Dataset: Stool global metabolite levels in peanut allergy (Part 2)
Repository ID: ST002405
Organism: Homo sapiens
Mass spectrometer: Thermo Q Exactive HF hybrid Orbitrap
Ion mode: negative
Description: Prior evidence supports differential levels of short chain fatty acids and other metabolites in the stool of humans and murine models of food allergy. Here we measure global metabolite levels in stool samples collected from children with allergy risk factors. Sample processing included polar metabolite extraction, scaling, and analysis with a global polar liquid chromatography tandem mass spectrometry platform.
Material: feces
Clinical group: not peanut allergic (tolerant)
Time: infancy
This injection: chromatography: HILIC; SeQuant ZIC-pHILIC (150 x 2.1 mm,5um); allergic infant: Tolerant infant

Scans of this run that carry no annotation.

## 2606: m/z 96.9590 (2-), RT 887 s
96.959 (100), 79.956 (9), 78.966 (3), 78.958 (1), 76.969 (1)

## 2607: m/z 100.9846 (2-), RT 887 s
56.995 (100), 60.992 (52), 86.367 (6), 58.939 (5), 83.821 (5), 64.418 (5), 76.578 (5), 76.590 (5), 70.603 (5), 70.698 (5), 70.497 (4), 91.969 (4), 79.867 (4), 76.415 (4), 87.643 (4), 73.457 (4), 76.584 (4), 87.947 (4), 73.340 (3)

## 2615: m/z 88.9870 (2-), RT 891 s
60.992 (100), 88.987 (65), 71.013 (16), 87.007 (10), 107.886 (10), 106.412 (9), 96.232 (9), 70.183 (9), 70.221 (8), 83.584 (8), 67.287 (8), 86.370 (8), 101.127 (7), 73.182 (7)

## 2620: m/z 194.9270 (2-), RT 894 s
96.959 (100), 194.927 (3), 79.956 (2)

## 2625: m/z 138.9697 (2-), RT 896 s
94.980 (100), 79.956 (75), 138.970 (42), 133.428 (3), 155.626 (3), 76.905 (3), 76.909 (3), 107.882 (2), 76.889 (2), 88.019 (2), 84.059 (2), 96.229 (2), 86.368 (2), 84.054 (2), 106.999 (2), 73.672 (2), 121.788 (2), 69.540 (2), 54.129 (2), 62.700 (2), 50.464 (2)

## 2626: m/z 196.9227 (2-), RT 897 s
96.959 (100), 98.955 (94), 98.963 (19), 196.922 (6), 79.956 (2)

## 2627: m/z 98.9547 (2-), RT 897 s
98.955 (100), 81.952 (8), 76.752 (1), 80.203 (1), 73.523 (1), 107.877 (1)

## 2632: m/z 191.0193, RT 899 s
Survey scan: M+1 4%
111.008 (100), 87.008 (32), 191.020 (31), 85.029 (18), 129.018 (8), 57.033 (4), 173.008 (3), 67.017 (2), 183.893 (1), 77.942 (1)

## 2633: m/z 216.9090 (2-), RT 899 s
96.959 (100), 216.911 (6), 79.956 (3), 136.939 (2)

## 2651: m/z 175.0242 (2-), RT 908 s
157.014 (100), 175.025 (20), 69.033 (16), 87.044 (15), 113.023 (8), 131.034 (7), 71.013 (3)

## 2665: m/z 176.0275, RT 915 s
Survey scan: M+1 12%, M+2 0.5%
158.017 (100), 176.028 (21), 70.037 (11), 88.047 (10), 114.027 (6), 69.034 (6), 87.044 (5), 132.037 (5), 113.023 (1)

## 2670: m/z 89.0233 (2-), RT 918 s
89.023 (100), 71.012 (2), 76.768 (1), 59.013 (1), 73.510 (1), 80.216 (1), 76.806 (1), 70.482 (1), 107.878 (1), 67.662 (1), 67.670 (1), 70.505 (1), 64.977 (1), 54.127 (1), 70.432 (1), 64.647 (1), 58.936 (1), 54.855 (1)

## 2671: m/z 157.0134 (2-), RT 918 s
69.034 (100), 157.014 (43), 113.024 (31), 71.013 (14), 90.970 (10), 85.028 (4), 59.013 (2)

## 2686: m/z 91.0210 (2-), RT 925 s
74.990 (100), 93.000 (67), 91.021 (16), 59.966 (13), 75.961 (5), 59.013 (4)

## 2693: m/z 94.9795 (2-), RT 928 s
76.969 (100), 94.980 (40)

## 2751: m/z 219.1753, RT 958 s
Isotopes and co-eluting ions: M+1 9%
219.176 (100), 133.065 (1), 77.939 (1), 107.876 (1), 87.884 (1)

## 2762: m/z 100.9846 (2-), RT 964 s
56.995 (100), 60.992 (62), 83.859 (5), 96.227 (5), 96.576 (4), 70.443 (4), 72.962 (4), 83.756 (4), 96.750 (4), 68.349 (4), 84.158 (4), 107.881 (4), 70.363 (4), 96.234 (4), 83.767 (4)

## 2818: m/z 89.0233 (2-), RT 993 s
89.023 (100), 71.012 (4), 107.875 (1), 70.775 (1), 96.223 (1), 87.007 (1), 86.362 (1), 76.576 (1), 52.591 (1), 54.125 (1), 67.631 (1), 81.606 (1), 73.332 (1), 70.345 (1), 73.353 (1), 73.323 (1)

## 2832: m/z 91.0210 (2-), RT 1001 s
74.990 (100), 93.000 (68), 91.021 (16), 59.966 (12), 75.961 (5), 59.012 (3)

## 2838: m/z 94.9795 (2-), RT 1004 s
76.969 (100), 94.980 (41)

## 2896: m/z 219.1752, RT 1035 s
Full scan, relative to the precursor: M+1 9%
219.176 (100), 83.978 (1), 83.972 (1), 133.065 (1), 87.924 (1), 83.966 (1), 113.116 (1), 106.893 (1), 199.850 (1), 83.928 (1)

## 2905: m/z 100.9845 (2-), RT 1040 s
56.995 (100), 60.992 (49), 77.947 (5), 76.710 (5), 64.420 (5), 73.439 (5), 76.800 (5), 83.756 (4), 70.700 (4), 70.454 (4), 73.483 (4), 70.508 (4), 80.230 (4), 73.460 (3), 67.660 (3), 70.417 (3), 73.464 (3), 73.649 (3), 73.543 (3), 66.365 (3), 67.456 (3)

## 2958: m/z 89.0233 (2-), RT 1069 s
89.023 (100), 71.012 (2), 87.007 (1), 76.751 (1), 77.944 (1), 86.364 (1), 58.937 (1), 101.094 (1), 70.382 (1), 50.156 (1), 73.183 (1), 64.575 (1), 83.923 (1), 70.694 (1), 70.406 (1), 70.470 (1), 59.013 (1), 70.491 (1), 52.119 (1), 55.877 (1), 64.867 (1)

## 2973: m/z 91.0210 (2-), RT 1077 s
74.990 (100), 93.000 (66), 91.021 (17), 59.966 (11), 59.012 (3), 75.961 (3), 107.879 (1)

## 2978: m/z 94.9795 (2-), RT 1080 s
76.969 (100), 94.980 (41)

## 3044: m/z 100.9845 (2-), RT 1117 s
56.995 (100), 60.992 (54), 107.889 (4), 83.032 (4), 58.942 (4), 86.895 (4), 70.703 (4), 98.398 (3), 72.601 (3), 82.753 (3), 77.948 (3), 77.831 (3), 83.157 (3)

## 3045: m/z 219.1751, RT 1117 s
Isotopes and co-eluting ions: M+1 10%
219.175 (100), 155.191 (1), 133.052 (1), 133.065 (1)

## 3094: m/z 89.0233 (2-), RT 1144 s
89.023 (100), 87.008 (3), 71.013 (2), 76.847 (1), 70.621 (1), 67.689 (1), 73.431 (1), 70.542 (1), 76.734 (1), 70.644 (1), 67.748 (1), 84.030 (1), 73.840 (1), 58.940 (1), 70.649 (1), 75.019 (1), 67.558 (1), 101.809 (1), 107.878 (1)

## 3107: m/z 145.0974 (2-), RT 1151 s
145.098 (100), 77.949 (1), 58.940 (1), 155.399 (1), 76.537 (1), 70.702 (1), 86.371 (1), 133.231 (1), 70.303 (1), 80.123 (1), 106.436 (1), 107.881 (1), 83.720 (1), 98.778 (1), 54.458 (1), 104.207 (1)

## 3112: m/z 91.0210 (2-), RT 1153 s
74.990 (100), 93.000 (65), 91.021 (15), 59.966 (11), 75.961 (5), 59.013 (3)

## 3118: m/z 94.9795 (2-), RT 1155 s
76.969 (100), 94.980 (40)

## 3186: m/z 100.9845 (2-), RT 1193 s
56.995 (100), 60.992 (56), 76.701 (6), 67.552 (5), 96.225 (5), 76.671 (5), 70.510 (4), 73.631 (4), 86.365 (4), 70.660 (4), 83.993 (4), 73.744 (4), 67.727 (4), 72.154 (4), 73.750 (4), 92.244 (4), 98.919 (3), 75.005 (3), 68.783 (3)

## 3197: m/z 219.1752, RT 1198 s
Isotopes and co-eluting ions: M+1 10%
219.175 (100), 77.946 (1), 76.964 (1), 107.887 (1), 183.835 (1)

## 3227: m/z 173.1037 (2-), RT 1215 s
131.082 (100), 173.104 (20), 156.077 (6), 154.947 (1), 73.603 (1), 84.013 (1)

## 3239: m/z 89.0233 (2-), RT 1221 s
89.023 (100), 71.013 (4), 76.511 (1), 87.008 (1), 70.291 (1), 79.919 (1), 107.888 (1), 64.752 (1), 73.316 (1), 73.288 (1), 70.264 (1), 70.268 (1), 77.948 (1), 87.449 (1), 70.184 (1), 83.629 (1), 101.159 (1), 83.506 (1), 79.983 (1), 70.242 (1), 70.180 (1), 76.415 (1)

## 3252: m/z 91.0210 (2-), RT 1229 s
74.990 (100), 93.000 (68), 91.021 (16), 59.966 (10), 75.961 (5), 59.012 (3)

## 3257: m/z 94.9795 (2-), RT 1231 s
76.969 (100), 94.980 (43)

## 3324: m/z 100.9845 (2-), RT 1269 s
56.995 (100), 60.992 (66), 70.698 (6), 107.884 (5), 86.362 (4), 70.640 (4), 70.491 (4), 87.936 (4), 107.876 (4), 83.871 (4), 64.858 (3), 52.931 (3)

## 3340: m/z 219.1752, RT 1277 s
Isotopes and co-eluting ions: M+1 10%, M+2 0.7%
219.176 (100), 58.934 (1), 87.965 (1), 83.982 (1), 84.037 (1), 107.875 (1), 77.940 (1)

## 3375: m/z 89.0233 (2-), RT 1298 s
89.023 (100), 71.013 (3), 87.007 (3), 107.875 (1), 80.352 (1), 77.938 (1), 96.221 (1), 92.024 (1), 86.358 (1), 76.695 (1), 83.765 (1), 67.783 (1), 70.699 (1), 73.274 (1), 73.380 (1), 52.568 (1), 51.947 (1)

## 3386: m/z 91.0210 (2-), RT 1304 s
74.990 (100), 93.000 (70), 91.021 (17), 59.966 (11), 75.961 (5), 59.012 (3)

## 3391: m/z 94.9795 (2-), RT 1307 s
76.969 (100), 94.980 (37)

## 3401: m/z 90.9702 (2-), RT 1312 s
74.990 (100), 93.000 (69), 59.966 (11), 90.970 (11), 75.961 (4), 59.013 (2)

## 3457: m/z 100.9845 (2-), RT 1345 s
56.995 (100), 60.992 (46), 107.884 (5), 76.864 (5), 73.625 (5), 70.590 (4), 84.007 (4), 76.854 (4), 77.946 (4), 70.586 (4), 80.317 (4), 96.230 (4), 73.620 (4), 80.278 (4), 70.699 (4), 83.935 (4), 76.859 (4), 70.581 (4), 58.939 (4), 73.561 (4), 80.292 (3), 70.530 (3)

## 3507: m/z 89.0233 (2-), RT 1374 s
89.023 (100), 71.013 (3), 70.695 (1), 87.007 (1), 70.441 (1), 70.462 (1), 76.697 (1), 70.445 (1), 70.567 (1), 70.563 (1), 83.825 (1), 67.663 (1), 76.755 (1), 66.970 (1), 107.880 (1), 54.126 (1), 73.472 (1), 65.032 (1), 67.239 (1), 73.674 (1), 52.863 (1)

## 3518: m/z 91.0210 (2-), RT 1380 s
74.990 (100), 93.000 (72), 91.021 (17), 59.966 (12), 75.961 (5), 59.013 (3)

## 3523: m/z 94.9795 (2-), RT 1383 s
76.969 (100), 94.980 (41), 58.971 (2)

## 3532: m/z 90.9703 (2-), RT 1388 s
74.990 (100), 93.000 (68), 59.966 (10), 90.970 (10), 75.961 (5), 59.013 (2)

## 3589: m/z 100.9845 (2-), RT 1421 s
56.995 (100), 60.992 (55), 70.614 (6), 80.348 (5), 76.892 (5), 80.321 (4), 76.780 (4), 58.941 (4), 84.014 (4), 67.761 (4), 76.867 (4), 84.043 (4), 73.655 (4), 96.233 (4), 70.591 (4), 54.133 (4), 110.727 (4), 70.482 (3), 87.228 (3), 70.641 (3), 96.648 (3), 73.651 (3)

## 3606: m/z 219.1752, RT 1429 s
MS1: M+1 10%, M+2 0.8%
219.175 (100), 77.947 (1), 203.143 (1), 76.944 (1), 107.883 (1), 77.011 (1), 142.114 (1), 195.938 (1)

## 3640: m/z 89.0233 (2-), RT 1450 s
89.023 (100), 71.012 (1), 76.917 (1), 70.571 (1), 73.676 (1), 70.640 (1), 70.699 (1), 73.681 (1), 80.296 (1), 96.229 (1), 70.636 (1), 80.371 (1), 92.274 (1), 80.376 (1), 67.788 (1), 92.091 (1), 67.785 (1), 87.007 (1), 96.835 (1), 76.899 (1), 70.597 (1), 73.575 (1)

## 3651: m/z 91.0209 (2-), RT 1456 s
74.990 (100), 93.000 (72), 91.021 (17), 59.966 (10), 75.961 (6), 59.013 (3)

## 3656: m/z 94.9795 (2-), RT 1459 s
76.969 (100), 94.980 (40)

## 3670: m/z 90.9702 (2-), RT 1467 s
74.990 (100), 93.000 (68), 59.966 (11), 90.970 (11), 75.961 (4), 59.013 (3)

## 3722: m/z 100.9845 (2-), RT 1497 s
56.995 (100), 60.992 (55), 70.563 (3), 76.843 (3), 70.665 (3), 77.947 (3), 76.848 (3), 73.612 (3), 84.082 (3), 70.609 (3), 67.729 (3), 65.032 (3), 73.560 (3), 87.934 (2), 106.957 (2), 92.269 (2), 58.937 (2), 83.993 (2), 67.843 (2), 91.798 (2), 88.031 (2), 73.581 (2)

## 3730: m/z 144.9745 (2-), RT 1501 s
155.446 (100), 107.887 (93), 56.994 (91), 155.460 (83), 80.143 (76), 76.647 (74), 133.275 (72), 77.947 (72), 96.235 (70), 54.130 (69), 155.433 (62), 73.481 (60), 80.308 (60), 73.428 (59), 87.694 (59), 83.922 (58), 67.739 (56), 117.227 (56), 73.424 (56), 70.309 (49)

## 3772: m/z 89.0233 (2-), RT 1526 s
89.023 (100), 71.012 (3), 87.007 (1), 73.451 (1), 76.568 (1), 76.661 (1), 86.366 (1), 76.704 (1), 70.325 (1), 76.685 (1), 70.320 (1), 76.573 (1), 83.821 (1), 77.944 (1), 83.683 (1), 80.036 (1), 107.879 (1), 67.503 (1), 58.937 (1), 64.806 (1), 76.563 (1), 76.596 (1)

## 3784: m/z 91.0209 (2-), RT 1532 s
74.990 (100), 93.000 (69), 91.021 (16), 59.966 (12), 75.961 (5), 59.013 (3)

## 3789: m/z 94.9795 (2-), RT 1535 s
76.969 (100), 94.980 (41)

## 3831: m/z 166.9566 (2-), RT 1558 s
122.967 (100), 166.957 (39), 60.992 (28), 140.977 (22), 56.995 (14), 184.967 (12), 59.984 (11), 155.594 (3), 76.951 (3), 77.034 (2), 184.489 (2), 76.878 (2), 86.366 (2), 88.131 (2), 77.777 (2), 73.819 (2), 77.039 (2), 183.832 (2), 80.503 (2), 70.644 (2), 73.644 (2), 75.948 (2)

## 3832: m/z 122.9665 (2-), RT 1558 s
56.994 (100), 59.984 (92), 76.988 (26), 101.173 (24), 70.759 (24), 73.807 (24), 80.506 (23), 107.884 (23), 64.416 (21), 133.370 (21), 84.207 (21), 84.212 (20), 77.050 (19), 80.446 (19), 77.045 (17), 73.798 (17), 84.318 (17), 73.770 (16), 104.084 (16), 86.367 (16), 73.802 (15)

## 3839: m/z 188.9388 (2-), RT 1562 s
188.939 (100), 56.995 (30), 59.984 (25), 206.950 (19), 162.960 (3), 206.972 (1), 133.519 (1), 84.287 (1), 183.995 (1), 77.073 (1), 155.730 (1), 107.882 (1), 80.392 (1), 73.863 (1), 96.229 (1), 80.577 (1), 84.211 (1), 88.203 (1), 121.787 (1), 96.897 (1), 101.805 (1), 115.147 (1)

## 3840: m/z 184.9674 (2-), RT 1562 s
122.967 (100), 166.957 (42), 60.992 (25), 56.995 (21), 140.977 (21), 184.967 (11), 96.987 (6), 59.984 (2), 155.623 (2), 133.424 (2), 132.218 (1), 98.805 (1), 121.785 (1), 101.210 (1), 138.561 (1), 107.881 (1), 63.227 (1), 150.883 (1), 70.738 (1)
